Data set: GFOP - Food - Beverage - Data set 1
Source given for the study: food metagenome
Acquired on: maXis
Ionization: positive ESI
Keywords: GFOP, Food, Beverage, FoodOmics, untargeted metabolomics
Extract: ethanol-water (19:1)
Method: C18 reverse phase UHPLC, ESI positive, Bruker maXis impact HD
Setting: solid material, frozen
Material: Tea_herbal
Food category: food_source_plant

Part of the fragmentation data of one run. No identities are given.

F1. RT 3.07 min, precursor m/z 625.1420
622.0291 ; intensité 100
623.0319 ; intensité 21
540.0058 ; intensité 11
477.9885 ; intensité 4
558.0174 ; intensité 4
475.9936 ; intensité 3
393.9710 ; intensité 2
455.9874 ; intensité 2

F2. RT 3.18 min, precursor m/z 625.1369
622.0291 ; intensité 100
623.0325 ; intensité 21
540.0058 ; intensité 11
477.9890 ; intensité 4
558.0164 ; intensité 4
475.9940 ; intensité 3

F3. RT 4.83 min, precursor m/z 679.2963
177.0546 ; intensité 100
291.0870 ; intensité 53
167.0339 ; intensité 33
245.0797 ; intensité 24
97.0268 ; intensité 20
178.0574 ; intensité 13
133.0999 ; intensité 12
191.1418 ; intensité 10
309.0964 ; intensité 9
189.0913 ; intensité 8
217.0882 ; intensité 8
137.0951 ; intensité 7
292.0848 ; intensité 5
192.1485 ; intensité 4

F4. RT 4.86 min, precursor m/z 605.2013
605.1976 ; intensité 100
410.1348 ; intensité 73
408.1190 ; intensité 44
411.1346 ; intensité 18
409.1229 ; intensité 15
137.0610 ; intensité 9
395.1138 ; intensité 8
387.1513 ; intensité 7
393.0943 ; intensité 6
191.0696 ; intensité 5
151.0385 ; intensité 5
378.1105 ; intensité 4

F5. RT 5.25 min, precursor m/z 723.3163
221.0804 ; intensité 100
335.1121 ; intensité 15
167.0344 ; intensité 14
289.1069 ; intensité 13
97.0265 ; intensité 13
317.1020 ; intensité 11
133.0993 ; intensité 8
222.0869 ; intensité 8
209.1512 ; intensité 7
353.1206 ; intensité 6
191.1449 ; intensité 6
243.0977 ; intensité 4
137.0932 ; intensité 4
169.0833 ; intensité 4

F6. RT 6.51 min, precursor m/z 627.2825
624.0339 ; intensité 100
627.2811 ; intensité 21
625.0399 ; intensité 14
567.2581 ; intensité 6
542.0192 ; intensité 6
560.0022 ; intensité 5

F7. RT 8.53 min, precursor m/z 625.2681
622.0288 ; intensité 100
623.0315 ; intensité 24
540.0054 ; intensité 13
477.9900 ; intensité 5
558.0170 ; intensité 5
475.9938 ; intensité 4
455.9871 ; intensité 2
393.9705 ; intensité 2
541.0082 ; intensité 2
415.9713 ; intensité 2

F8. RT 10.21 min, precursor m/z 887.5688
283.0188 ; intensité 100
887.5623 ; intensité 38
605.5506 ; intensité 22
606.5560 ; intensité 11
607.2595 ; intensité 9
717.5997 ; intensité 6
627.5305 ; intensité 5
283.9966 ; intensité 5
608.2512 ; intensité 5
284.0229 ; intensité 4
628.5465 ; intensité 4
607.5522 ; intensité 4
285.0227 ; intensité 3
265.0063 ; intensité 3

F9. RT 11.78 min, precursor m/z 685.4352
685.4374 ; intensité 100
683.4332 ; intensité 4

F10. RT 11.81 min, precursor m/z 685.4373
685.4364 ; intensité 100
665.4606 ; intensité 1

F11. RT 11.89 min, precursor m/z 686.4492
686.4534 ; intensité 100
683.4512 ; intensité 6
591.3649 ; intensité 5
649.4091 ; intensité 5

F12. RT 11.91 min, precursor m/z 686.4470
686.4484 ; intensité 100
670.7887 ; intensité 7
671.7802 ; intensité 6
533.3264 ; intensité 6
423.7659 ; intensité 5
510.3206 ; intensité 5
671.1075 ; intensité 4
394.2413 ; intensité 4

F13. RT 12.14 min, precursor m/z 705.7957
705.8025 ; intensité 100
690.4667 ; intensité 9
510.3247 ; intensité 6
690.1177 ; intensité 5
423.2630 ; intensité 5
135.0054 ; intensité 5
690.8140 ; intensité 5
481.3036 ; intensité 4

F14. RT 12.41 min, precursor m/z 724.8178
724.8171 ; intensité 100
685.4398 ; intensité 16
709.4802 ; intensité 7
686.4287 ; intensité 7
625.5221 ; intensité 6
510.3287 ; intensité 6

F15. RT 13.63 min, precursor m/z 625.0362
622.0289 ; intensité 100
623.0320 ; intensité 18
540.0061 ; intensité 10
477.9889 ; intensité 4
558.0167 ; intensité 4
475.9934 ; intensité 2
455.9866 ; intensité 2
